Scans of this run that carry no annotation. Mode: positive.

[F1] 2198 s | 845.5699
- 660.6512 | 100
- 508.3168 | 81
- 509.3122 | 69
- 786.4628 | 67
- 827.6434 | 62
- 576.2390 | 56
- 632.2716 | 53
- 458.2599 | 49
- 507.2726 | 44
- 457.1507 | 31
- 183.9849 | 27
- 459.2899 | 25
- 785.5667 | 22
- 659.6323 | 21
- 363.1678 | 21
- 828.7621 | 12
- 617.3347 | 12
- 702.8002 | 10
- 410.2934 | 10
- 483.2699 | 10
- 809.3098 | 10
- 520.8542 | 9
- 673.5577 | 9
- 760.5498 | 9
- 389.3057 | 9
- 763.4495 | 9
- 511.2973 | 9
- 385.2933 | 8

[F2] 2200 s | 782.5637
- 184.0287 | 100
- 641.5999 | 57
- 723.5315 | 41
- 597.4835 | 29
- 453.2139 | 20
- 764.4784 | 14
- 419.2747 | 9
- 599.5267 | 8
- 724.5513 | 5
- 364.3344 | 5
- 722.6407 | 4
- 765.5884 | 4
- 184.9627 | 3
- 542.3193 | 3
- 737.4683 | 2
- 598.4298 | 2
- 623.4945 | 2
- 739.3260 | 2
- 496.3920 | 2
- 526.2365 | 2
- 700.5093 | 2
- 387.3975 | 2
- 642.6843 | 2
- 684.5194 | 1
- 499.3597 | 1
- 454.3749 | 1
- 478.3081 | 1
- 746.6663 | 1

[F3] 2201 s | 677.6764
- 339.3296 | 100
- 184.0092 | 82
- 340.3444 | 55
- 338.3519 | 49
- 659.4197 | 10
- 322.3500 | 6
- 617.5662 | 5
- 618.3751 | 4
- 184.8928 | 4
- 661.5246 | 4
- 660.4122 | 4
- 345.1288 | 3
- 589.3721 | 3
- 321.2986 | 3
- 268.2584 | 2
- 619.4830 | 2
- 579.8853 | 2
- 441.3620 | 2
- 303.3079 | 2
- 305.3638 | 2
- 643.4637 | 2
- 621.5013 | 1
- 632.8628 | 1
- 282.1107 | 1
- 283.2997 | 1
- 574.4421 | 1
- 391.1621 | 1
- 646.7488 | 1

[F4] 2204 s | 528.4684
- 511.3834 | 100
- 510.4245 | 98
- 470.4403 | 53
- 387.3549 | 51
- 465.4471 | 46
- 483.1251 | 34
- 353.3155 | 31
- 498.3067 | 19
- 407.4360 | 16
- 505.7689 | 15
- 309.1208 | 15
- 396.3017 | 15
- 520.5204 | 14
- 429.4512 | 14
- 487.1494 | 14
- 196.0796 | 12
- 493.4560 | 12
- 401.3411 | 11
- 496.3962 | 11
- 339.4091 | 10
- 468.4476 | 9
- 446.4901 | 9
- 142.0737 | 9
- 456.2657 | 8
- 180.9738 | 8
- 412.6812 | 8
- 207.1715 | 8
- 449.5276 | 8

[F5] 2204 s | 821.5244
- 184.0718 | 100
- 337.2716 | 34
- 386.1659 | 29
- 604.3320 | 27
- 638.4767 | 22
- 649.5146 | 18
- 387.2856 | 16
- 821.5276 | 13
- 185.0754 | 10
- 219.1721 | 7
- 95.0850 | 5
- 313.2491 | 4
- 667.5346 | 4
- 133.0995 | 3
- 369.2699 | 3
- 124.9977 | 3
- 149.1302 | 3
- 295.2438 | 3
- 723.5425 | 3
- 104.1068 | 2
- 134.9874 | 2
- 145.9750 | 2
- 163.1112 | 2
- 669.6403 | 2
- 173.0187 | 2
- 764.8099 | 2
- 290.3106 | 2
- 337.7116 | 2

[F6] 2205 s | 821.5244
- 337.2583 | 100
- 803.4874 | 86
- 387.2898 | 76
- 604.4169 | 43
- 649.4944 | 40
- 762.7393 | 30
- 496.3062 | 29
- 386.1992 | 22
- 804.5590 | 19
- 763.5575 | 17
- 184.0886 | 14
- 723.5990 | 11
- 761.5109 | 11
- 636.6315 | 10
- 603.8049 | 9
- 729.5900 | 8
- 667.6313 | 6
- 730.6855 | 6
- 778.6449 | 5
- 579.2540 | 5
- 313.1387 | 5
- 785.3995 | 5
- 679.6173 | 5
- 388.0960 | 5
- 485.2889 | 5
- 339.2568 | 5
- 593.4518 | 4
- 405.3136 | 4

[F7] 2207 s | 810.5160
- 669.5842 | 100
- 421.2697 | 34
- 184.0062 | 28
- 390.2559 | 27
- 625.6047 | 20
- 792.6052 | 20
- 751.5385 | 12
- 403.3413 | 5
- 329.2302 | 5
- 793.5585 | 3
- 453.2154 | 3
- 767.2557 | 3
- 387.3335 | 3
- 184.9745 | 3
- 750.6218 | 3
- 644.5351 | 2
- 601.6808 | 2
- 621.6101 | 2
- 670.7612 | 2
- 293.2279 | 2
- 774.6996 | 2
- 554.4078 | 1
- 737.4330 | 1
- 327.2662 | 1
- 712.8022 | 1
- 500.2626 | 1
- 794.5020 | 1
- 752.4456 | 1

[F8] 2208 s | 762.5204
- 183.9879 | 100
- 621.4562 | 81
- 577.5859 | 28
- 744.5978 | 22
- 184.9657 | 14
- 198.9092 | 12
- 365.2581 | 9
- 678.5123 | 8
- 506.6858 | 6
- 703.3778 | 6
- 402.2804 | 5
- 702.1917 | 5
- 719.4010 | 4
- 375.3223 | 4
- 741.1223 | 4
- 659.2832 | 4
- 186.0216 | 4
- 481.2303 | 4
- 745.6190 | 4
- 622.7750 | 3
- 283.1115 | 3
- 704.7092 | 3
- 664.4355 | 3
- 378.3734 | 3
- 545.4432 | 3
- 609.3621 | 2
- 388.3453 | 2
- 479.2916 | 2

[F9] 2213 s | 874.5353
- 689.6378 | 100
- 856.5612 | 22
- 787.5475 | 21
- 184.0298 | 18
- 789.4336 | 14
- 688.6467 | 9
- 814.4498 | 8
- 687.5680 | 8
- 614.4059 | 8
- 815.5515 | 6
- 857.6680 | 5
- 577.5389 | 5
- 669.5513 | 4
- 671.6017 | 3
- 519.3461 | 3
- 844.4072 | 3
- 648.3923 | 3
- 801.4344 | 3
- 838.6606 | 3
- 763.4445 | 3
- 575.2188 | 3
- 594.4099 | 3
- 783.2610 | 3
- 776.5642 | 3
- 431.0648 | 2
- 746.0083 | 2
- 654.5202 | 2
- 842.5973 | 2

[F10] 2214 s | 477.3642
- 459.4361 | 100
- 460.4594 | 61
- 445.3431 | 40
- 417.1287 | 37
- 419.3503 | 33
- 416.3979 | 29
- 414.2321 | 25
- 433.3417 | 20
- 320.1909 | 20
- 404.2276 | 18
- 435.1788 | 16
- 420.3692 | 16
- 393.1884 | 15
- 329.2638 | 14
- 269.3209 | 14
- 285.2206 | 12
- 365.1416 | 11
- 372.2098 | 11
- 458.5167 | 10
- 461.4789 | 9
- 449.3857 | 9
- 137.0298 | 9
- 429.3891 | 9
- 195.0363 | 9
- 451.1106 | 8
- 469.3625 | 8
- 443.2638 | 7
- 433.9573 | 7

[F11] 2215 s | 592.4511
- 574.3439 | 100
- 575.3746 | 55
- 532.5261 | 20
- 556.4865 | 16
- 395.3823 | 14
- 534.3721 | 13
- 531.7480 | 9
- 184.1003 | 9
- 354.2812 | 8
- 413.3098 | 8
- 557.4872 | 8
- 451.2537 | 8
- 533.3582 | 8
- 511.3758 | 7
- 385.2617 | 7
- 459.3696 | 7
- 453.4026 | 7
- 494.2871 | 6
- 462.4675 | 6
- 562.2794 | 6
- 295.1092 | 6
- 271.2747 | 6
- 465.6656 | 5
- 281.2685 | 5
- 155.0632 | 5
- 210.1215 | 5
- 269.0557 | 5
- 273.0936 | 5

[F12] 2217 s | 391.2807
- 279.0837 | 100
- 148.9741 | 77
- 113.0408 | 27
- 261.0192 | 24
- 166.9504 | 18
- 373.3708 | 8
- 331.2356 | 3
- 374.2906 | 3
- 149.8308 | 2
- 334.2996 | 2
- 333.2733 | 2
- 332.2645 | 2
- 289.1515 | 2
- 349.3227 | 2
- 262.1263 | 1
- 280.3457 | 1

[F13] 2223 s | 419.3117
- 275.0737 | 100
- 127.0721 | 63
- 293.1161 | 25
- 289.1021 | 18
- 85.0921 | 18
- 261.0847 | 16
- 141.0982 | 13
- 113.0888 | 10
- 148.9778 | 5
- 279.1883 | 4
- 307.2411 | 4
- 99.0902 | 3
- 401.2567 | 2
- 260.3208 | 2
- 275.8174 | 2
- 402.3466 | 1
- 225.0994 | 1
- 359.2096 | 1

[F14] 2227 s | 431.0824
- 342.9984 | 100
- 340.9757 | 15
- 341.9836 | 14
- 320.8761 | 14
- 318.9255 | 6
- 413.3896 | 5
- 360.8156 | 4
- 344.0627 | 4
- 237.0635 | 3
- 208.9705 | 2
- 311.3008 | 1
- 359.0410 | 1
- 167.0694 | 1

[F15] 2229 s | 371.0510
- 328.9648 | 100
- 353.0138 | 26
- 194.9563 | 24
- 259.0935 | 20
- 311.0788 | 18
- 355.0153 | 15
- 294.9857 | 13
- 128.9905 | 7
- 268.7675 | 6
- 312.9483 | 5
- 147.0885 | 5
- 241.1583 | 4
- 236.9919 | 4
- 203.0449 | 3
- 329.9713 | 3
- 312.0706 | 3
- 252.9986 | 3
- 161.0330 | 2
- 293.2564 | 2
- 283.1536 | 2
- 286.9930 | 2
- 267.1067 | 1
- 195.7946 | 1
- 163.1122 | 1

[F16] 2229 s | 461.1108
- 255.1205 | 100
- 299.7571 | 92
- 333.2350 | 85
- 110.0568 | 84
- 353.8177 | 84

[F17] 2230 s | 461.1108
- 429.0638 | 100
- 443.3413 | 97
- 289.3184 | 18
- 444.2456 | 18
- 141.1379 | 16
- 303.1873 | 16
- 416.2946 | 14
- 195.1642 | 12
- 401.1565 | 12
- 374.8138 | 11
- 452.9121 | 11
- 321.0919 | 10
- 307.3719 | 10
- 405.3356 | 10
- 387.1794 | 10
- 425.4832 | 9
- 176.9757 | 8
- 85.0106 | 8
- 385.2675 | 8
- 313.3177 | 8
- 433.4022 | 7
- 155.0357 | 6
- 380.0699 | 6
- 345.1782 | 6
- 146.9952 | 6
- 375.9475 | 5
- 297.1103 | 5
- 311.3485 | 5

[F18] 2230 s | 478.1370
- 462.1144 | 100
- 461.3531 | 71
- 434.4504 | 30
- 419.3231 | 27
- 430.0804 | 13
- 421.3052 | 12
- 381.2240 | 11
- 470.8741 | 11
- 469.9301 | 8
- 233.2044 | 8
- 420.3264 | 8
- 430.9006 | 7
- 460.2042 | 6
- 407.4741 | 6
- 405.2852 | 6
- 463.1662 | 6
- 443.4442 | 5
- 422.3854 | 5
- 349.3837 | 5
- 184.2345 | 5
- 337.1345 | 4
- 435.9364 | 4
- 358.3553 | 4
- 329.1574 | 4
- 307.0955 | 4
- 333.2983 | 4
- 382.2643 | 4
- 311.0865 | 4

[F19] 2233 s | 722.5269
- 496.3067 | 100
- 183.9550 | 22
- 478.2824 | 12
- 704.4377 | 8
- 497.0009 | 5
- 468.2890 | 5
- 705.4965 | 3
- 663.4269 | 3
- 185.0016 | 2
- 662.4811 | 1
- 364.3110 | 1

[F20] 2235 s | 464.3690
- 124.9989 | 100
- 184.0715 | 91
- 149.0227 | 63
- 125.0600 | 26
- 163.0530 | 24
- 444.7980 | 23
- 354.8071 | 22
- 420.4956 | 22
- 380.3373 | 21
- 338.6799 | 21
- 203.0780 | 21
- 339.0371 | 21
- 275.0003 | 20
- 124.1235 | 19
- 106.8588 | 19
- 248.9819 | 18
- 92.0989 | 17

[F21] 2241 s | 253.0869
- 235.1279 | 100
- 196.1205 | 69
- 236.1431 | 34
- 178.1777 | 22
- 138.1117 | 22
- 210.9427 | 21
- 195.0244 | 10
- 217.1530 | 9
- 193.1771 | 7
- 221.2001 | 4
- 168.9913 | 3
- 207.2146 | 3
- 153.1319 | 3
- 156.1408 | 3
- 112.0952 | 2
- 181.0935 | 2
- 98.1275 | 2
- 96.8951 | 2
- 197.1790 | 1
- 140.1527 | 1
- 209.1631 | 1
- 225.2642 | 1
- 180.1004 | 1
- 109.0916 | 1
- 154.0663 | 1
- 151.0833 | 1
- 95.1241 | 1
- 123.0300 | 1

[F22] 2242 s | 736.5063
- 183.9730 | 100
- 184.9803 | 24
- 595.3884 | 22
- 718.6189 | 13
- 186.0090 | 12
- 302.3365 | 6
- 496.4246 | 6
- 551.4596 | 6
- 719.5585 | 5
- 600.5916 | 5
- 694.7595 | 5
- 498.3916 | 4
- 456.1432 | 3
- 418.1830 | 3
- 245.1127 | 3
- 638.4683 | 3
- 320.2806 | 3
- 612.5612 | 3
- 373.2825 | 2
- 613.5753 | 2
- 455.2214 | 2
- 654.7468 | 2
- 301.3354 | 2
- 677.6217 | 2
- 582.5500 | 2
- 343.1570 | 2
- 454.2307 | 2
- 497.3657 | 2

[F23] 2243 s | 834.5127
- 649.4733 | 100
- 648.5452 | 17
- 647.4791 | 11
- 650.0897 | 5
- 747.4680 | 4
- 184.0087 | 4
- 816.4951 | 3
- 775.6045 | 3
- 736.5618 | 2
- 504.1330 | 2
- 503.1983 | 2
- 693.5492 | 2

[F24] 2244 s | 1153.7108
- 846.6454 | 100
- 1129.4253 | 69
- 844.6222 | 56
- 845.8646 | 41
- 1135.5442 | 39
- 1069.0387 | 39
- 1122.6678 | 34
- 684.7538 | 29
- 504.5068 | 28
- 700.5857 | 23
- 1136.5881 | 22
- 728.6331 | 16
- 264.2837 | 16
- 771.3981 | 14
- 749.2745 | 14
- 503.4245 | 13
- 960.8719 | 13
- 527.6127 | 12
- 826.2323 | 12
- 448.1681 | 12
- 862.7521 | 11
- 525.3711 | 11
- 520.6683 | 10
- 1023.9186 | 10
- 1037.4199 | 10
- 873.7111 | 9
- 521.6254 | 9
- 850.0479 | 8

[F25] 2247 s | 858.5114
- 673.5197 | 100
- 672.5233 | 15
- 671.5000 | 10
- 598.5864 | 5
- 674.4865 | 3
- 771.5417 | 2
- 760.6591 | 1

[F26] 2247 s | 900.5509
- 813.4370 | 100
- 485.2000 | 28
- 184.0718 | 14
- 509.2008 | 9
- 572.2198 | 8
- 142.9471 | 4
- 286.9897 | 3
- 815.4630 | 2
- 124.9367 | 2
- 711.4949 | 2
- 185.0752 | 1

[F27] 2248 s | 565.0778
- 195.0344 | 100
- 104.1063 | 30
- 116.9672 | 29
- 184.0719 | 19
- 268.9485 | 7
- 124.9994 | 7
- 223.0511 | 5
- 505.3465 | 4
- 109.1006 | 4
- 426.8179 | 4
- 433.1464 | 3
- 546.8664 | 3
- 546.5524 | 3
- 395.7657 | 3
- 353.0450 | 3
- 269.7625 | 3
- 515.9683 | 3

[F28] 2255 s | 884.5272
- 699.5381 | 100
- 698.5294 | 16
- 697.5334 | 11
- 624.5092 | 9
- 866.4551 | 3
- 797.5895 | 3
- 786.5466 | 2
- 623.5620 | 1
- 867.4025 | 1
- 824.5116 | 1

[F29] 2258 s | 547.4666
- 547.4622 | 100
- 239.1754 | 26
- 313.2306 | 26
- 235.1430 | 25
- 237.1750 | 25
- 311.2241 | 17
- 291.2086 | 17
- 217.1387 | 15
- 135.0479 | 13
- 123.0120 | 9
- 149.0763 | 7
- 161.0894 | 7
- 219.1588 | 7
- 529.3883 | 7
- 473.4746 | 6
- 137.0789 | 6
- 147.0699 | 5
- 530.4396 | 5
- 175.1611 | 5
- 221.2179 | 5
- 189.1869 | 5
- 133.1183 | 5
- 121.0673 | 4
- 339.3178 | 4
- 185.1870 | 4
- 491.4168 | 3
- 309.2128 | 3
- 153.1634 | 3

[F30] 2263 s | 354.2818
- 103.0265 | 100
- 175.0479 | 72
- 337.2279 | 36
- 336.3183 | 8
- 267.0394 | 3
- 319.2141 | 2
- 309.2267 | 1
- 294.1154 | 1

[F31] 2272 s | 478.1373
- 124.9991 | 100
- 184.0718 | 93
- 419.2510 | 33
- 303.9141 | 24
- 388.1066 | 23
- 110.9821 | 22
- 267.7991 | 22
- 207.2566 | 22
- 218.0931 | 22
- 208.0039 | 20
- 232.1798 | 20
- 174.2149 | 19

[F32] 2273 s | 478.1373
- 460.9940 | 100
- 433.3939 | 29
- 429.1276 | 7
- 419.3035 | 4
- 124.9839 | 2
- 415.2020 | 2
- 184.0443 | 2
- 397.3226 | 2
- 446.4738 | 2
- 459.4962 | 2
- 463.0271 | 2
- 390.3368 | 2
- 337.2495 | 2
- 378.6721 | 2
- 334.2870 | 1
- 402.3443 | 1
- 284.1923 | 1
- 435.1104 | 1
- 461.8837 | 1
- 272.8316 | 1
- 416.4001 | 1
- 141.1487 | 1
- 199.0832 | 1
- 283.1369 | 1

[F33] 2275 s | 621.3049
- 565.1856 | 100
- 509.1133 | 16
- 433.1971 | 4
- 603.3338 | 4
- 377.0891 | 3
- 566.0828 | 3
- 591.3710 | 3
- 271.1179 | 3
- 313.2786 | 3
- 453.1924 | 3
- 335.0732 | 2
- 311.2597 | 2
- 365.2178 | 2
- 223.0588 | 1
- 321.0157 | 1

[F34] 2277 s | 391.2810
- 279.0643 | 100
- 148.9500 | 91
- 113.0759 | 39
- 261.0477 | 22
- 166.9260 | 16
- 71.0923 | 10
- 373.2537 | 7
- 374.2236 | 3
- 331.1557 | 2
- 333.2191 | 2
- 328.2318 | 2
- 141.0697 | 1
- 233.1190 | 1
- 151.0838 | 1
- 251.1606 | 1

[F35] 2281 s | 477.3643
- 459.3416 | 100
- 432.3166 | 68
- 460.2913 | 61
- 419.3029 | 26
- 431.3470 | 23
- 271.1206 | 20
- 194.9731 | 20
- 420.2417 | 15
- 413.1104 | 13
- 417.2644 | 12
- 356.2902 | 12
- 199.0367 | 11
- 221.0468 | 10
- 434.2848 | 10
- 240.1827 | 10
- 341.3294 | 10
- 432.9963 | 9
- 123.0648 | 9
- 414.7169 | 9
- 283.2301 | 9
- 396.2231 | 8
- 323.2993 | 8
- 416.2737 | 8
- 391.3882 | 8
- 401.4550 | 7
- 444.1728 | 7
- 212.0246 | 7
- 253.1538 | 7

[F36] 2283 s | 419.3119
- 275.0317 | 100
- 127.0845 | 45
- 293.2221 | 18
- 289.1725 | 17
- 85.0973 | 17
- 261.0486 | 14
- 141.1171 | 10
- 148.9304 | 10
- 71.0654 | 7
- 401.2725 | 6
- 113.0628 | 6
- 307.1752 | 3
- 238.0144 | 3
- 236.9907 | 3
- 402.2029 | 2
- 275.8407 | 1
- 224.9972 | 1
- 410.8510 | 1

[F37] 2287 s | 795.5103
- 184.0718 | 100
- 313.2713 | 90
- 385.2705 | 53
- 311.2346 | 33
- 293.2241 | 17
- 185.0759 | 13
- 612.4623 | 12
- 269.2226 | 9
- 403.2787 | 8
- 795.5060 | 7
- 367.2591 | 6
- 129.0527 | 6
- 295.2410 | 5
- 623.5008 | 5
- 199.1471 | 5
- 650.8591 | 5
- 239.7669 | 4
- 313.8553 | 4
- 495.2520 | 4
- 106.8989 | 4
- 553.4005 | 4
- 663.5040 | 4

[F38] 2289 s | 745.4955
- 184.0718 | 100
- 185.0754 | 12
- 434.2325 | 10
- 435.2359 | 9
- 433.2328 | 6
- 311.2573 | 4
- 671.4257 | 3
- 310.8290 | 3
- 159.0933 | 3
- 314.2745 | 3
- 392.2076 | 2
- 604.4515 | 2
- 563.1276 | 2
- 91.9265 | 2

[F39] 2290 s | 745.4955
- 573.4993 | 100
- 434.2493 | 79
- 727.5400 | 66
- 435.2200 | 48
- 604.4417 | 44
- 184.0253 | 42
- 433.2232 | 41
- 686.3722 | 29
- 647.5394 | 26
- 560.6418 | 24
- 687.4343 | 21
- 689.4401 | 16
- 505.2375 | 15
- 671.5160 | 15
- 602.4817 | 14
- 467.9515 | 14
- 345.1530 | 13
- 706.5576 | 12
- 418.2752 | 12
- 708.3180 | 11
- 709.6698 | 11
- 621.6036 | 11
- 497.2706 | 11
- 475.2657 | 10
- 376.1669 | 10
- 417.1512 | 10
- 622.5596 | 10
- 315.3333 | 10

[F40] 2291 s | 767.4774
- 595.4507 | 100
- 194.8943 | 38
- 573.4622 | 30
- 596.4521 | 8
- 749.4791 | 7
- 626.4158 | 6
- 613.4599 | 5
- 693.4097 | 4
- 311.1983 | 4
- 513.2306 | 3
- 487.2147 | 3
- 312.2382 | 2
- 711.4412 | 2
- 438.9813 | 2
- 531.3179 | 2
- 184.0324 | 2
- 505.1935 | 2
- 669.5217 | 2
- 550.4807 | 1
- 574.4299 | 1

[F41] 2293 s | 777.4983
- 184.0720 | 100
- 313.2716 | 48
- 385.2708 | 29
- 311.2347 | 23
- 293.2243 | 17
- 185.0755 | 14
- 269.2245 | 8
- 777.4979 | 4
- 367.2601 | 4
- 129.0538 | 4
- 155.0098 | 4
- 227.1778 | 3
- 213.1620 | 3
- 199.1467 | 3
- 267.2086 | 3
- 257.2459 | 2
- 283.2411 | 2
- 171.1152 | 2
- 124.9984 | 2
- 157.0997 | 2
- 339.2856 | 2
- 95.0850 | 2
- 109.1005 | 2
- 187.1461 | 2
- 159.1157 | 2
- 341.2429 | 2
- 329.2441 | 2
- 636.5258 | 2

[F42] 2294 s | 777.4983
- 385.2517 | 100
- 759.5117 | 63
- 313.2185 | 48
- 311.1848 | 17
- 183.9899 | 13
- 293.2202 | 13
- 449.2047 | 9
- 636.5945 | 9
- 185.0277 | 5
- 386.0533 | 5
- 367.2675 | 4
- 718.5350 | 4
- 653.6677 | 4
- 465.3279 | 4
- 760.5878 | 4
- 269.2351 | 3
- 339.4095 | 3
- 758.8423 | 3
- 227.1014 | 2
- 701.4996 | 2
- 734.1998 | 2
- 503.2473 | 2
- 592.6184 | 2
- 623.6483 | 2
- 768.3060 | 2
- 213.1238 | 2
- 651.7612 | 2
- 341.2369 | 2

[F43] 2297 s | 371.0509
- 328.9834 | 100
- 353.1811 | 32
- 194.9948 | 28
- 259.1548 | 22
- 355.0821 | 20
- 311.1581 | 16
- 294.9579 | 14
- 128.9728 | 7
- 146.9769 | 6
- 241.2029 | 6
- 329.8778 | 4
- 161.0441 | 4
- 286.9543 | 3
- 312.1713 | 3
- 203.0143 | 3
- 237.1621 | 3
- 354.1602 | 3
- 326.0820 | 3
- 252.9330 | 2
- 234.9105 | 2
- 312.9956 | 2
- 111.0563 | 2
- 269.2018 | 1
- 296.0467 | 1
- 356.0037 | 1

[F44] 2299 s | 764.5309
- 184.0719 | 100
- 547.4677 | 55
- 623.4982 | 17
- 185.0755 | 11
- 198.9727 | 7
- 313.2710 | 5
- 186.0765 | 4
- 309.2407 | 3
- 690.3945 | 2
- 239.2340 | 2
- 216.9811 | 1
- 135.1156 | 1
- 759.4059 | 1

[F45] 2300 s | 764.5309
- 547.4855 | 100
- 623.4907 | 46
- 437.2265 | 11
- 184.0998 | 7
- 746.4956 | 7
- 706.6356 | 4
- 579.4812 | 3
- 691.4857 | 3
- 198.9040 | 3
- 747.5951 | 3
- 435.2949 | 2
- 526.2279 | 2
- 185.1004 | 2
- 548.5095 | 2
- 406.1891 | 2
- 524.4088 | 1
- 380.2316 | 1
- 525.3396 | 1
- 683.5925 | 1
- 390.3145 | 1
- 701.5973 | 1
- 313.2721 | 1
- 624.5024 | 1

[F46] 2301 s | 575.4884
- 320.2931 | 100
- 238.1938 | 79
- 264.2947 | 78
- 319.2389 | 77
- 557.3446 | 70
- 237.1851 | 69
- 321.3221 | 57
- 265.2536 | 46
- 246.2861 | 32
- 515.4201 | 31
- 501.4574 | 30
- 263.2103 | 30
- 121.0724 | 26
- 149.0787 | 24
- 314.3061 | 23
- 164.0907 | 22
- 234.9211 | 22
- 338.3913 | 21
- 136.1096 | 20
- 137.1002 | 19
- 315.2222 | 19
- 337.3513 | 19
- 295.3270 | 17
- 483.5009 | 17
- 217.8492 | 17
- 190.0296 | 15
- 313.3192 | 15
- 249.3092 | 15

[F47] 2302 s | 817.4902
- 433.2296 | 100
- 184.0720 | 33
- 313.2716 | 30
- 385.2711 | 17
- 505.2283 | 17
- 407.2529 | 14
- 120.9654 | 11
- 415.2191 | 9
- 195.0014 | 8
- 185.0757 | 4
- 351.2147 | 4
- 487.2098 | 4
- 353.2637 | 2
- 176.9910 | 2
- 335.2532 | 1
- 817.4830 | 1
- 507.2568 | 1
- 119.0849 | 1
- 95.0852 | 1
- 124.9993 | 1
- 369.2234 | 1

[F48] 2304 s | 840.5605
- 184.0718 | 100
- 437.2004 | 37
- 438.2037 | 29
- 510.2036 | 11
- 509.1995 | 8
- 124.9989 | 6
- 313.2716 | 3
- 124.9368 | 3
- 455.2096 | 3
- 766.4281 | 3
- 528.2111 | 3
- 456.2139 | 3
- 527.2099 | 2
- 198.9726 | 2
- 385.2692 | 2
- 185.0743 | 2
- 95.0847 | 2
- 91.0537 | 2
- 146.9802 | 1
- 105.0692 | 1
- 176.9906 | 1
- 104.1063 | 1
- 142.9471 | 1

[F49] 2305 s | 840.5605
- 385.2254 | 100
- 655.4669 | 55
- 313.2552 | 29
- 437.1309 | 24
- 438.1405 | 18
- 822.4926 | 18
- 759.5175 | 13
- 777.5341 | 12
- 623.4440 | 12
- 183.9577 | 11
- 795.5132 | 10
- 510.1649 | 9
- 766.4562 | 8
- 509.2200 | 6
- 461.2239 | 3
- 781.5468 | 3
- 386.1189 | 3
- 439.1259 | 3
- 487.1929 | 2
- 511.1645 | 2
- 449.3356 | 2
- 669.5172 | 2
- 656.1518 | 2
- 293.2621 | 2
- 657.6135 | 2
- 699.4120 | 2
- 311.1829 | 1
- 601.9731 | 1

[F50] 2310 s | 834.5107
- 649.5018 | 100
- 648.5214 | 17
- 647.5034 | 13
- 504.1287 | 11
- 503.1837 | 7
- 183.9742 | 3
- 650.4687 | 3
- 736.5024 | 2
- 747.5143 | 2
- 816.4211 | 2
- 363.2495 | 2
- 775.6068 | 2
- 774.5493 | 1
- 505.1469 | 1

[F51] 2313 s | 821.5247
- 184.0718 | 100
- 339.2866 | 79
- 385.2698 | 27
- 311.2339 | 17
- 638.4738 | 12
- 185.0754 | 9
- 293.2260 | 9
- 337.2707 | 7
- 120.9646 | 7
- 129.0533 | 5
- 109.1007 | 5
- 124.9979 | 5
- 762.4678 | 4
- 367.2593 | 4
- 649.5106 | 4
- 338.2742 | 3
- 95.0840 | 3
- 483.2513 | 3
- 403.2841 | 3
- 696.8977 | 3
- 365.2959 | 3
- 484.2479 | 3
- 283.2445 | 3
- 752.1649 | 3
- 267.2094 | 3
- 712.6874 | 3
- 544.4823 | 3
- 171.1156 | 2

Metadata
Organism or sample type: Mus musculus
Preparation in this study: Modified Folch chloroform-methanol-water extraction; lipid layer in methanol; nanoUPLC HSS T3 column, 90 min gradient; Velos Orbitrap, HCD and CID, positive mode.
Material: lung
Strain: C57BL/6J
Method: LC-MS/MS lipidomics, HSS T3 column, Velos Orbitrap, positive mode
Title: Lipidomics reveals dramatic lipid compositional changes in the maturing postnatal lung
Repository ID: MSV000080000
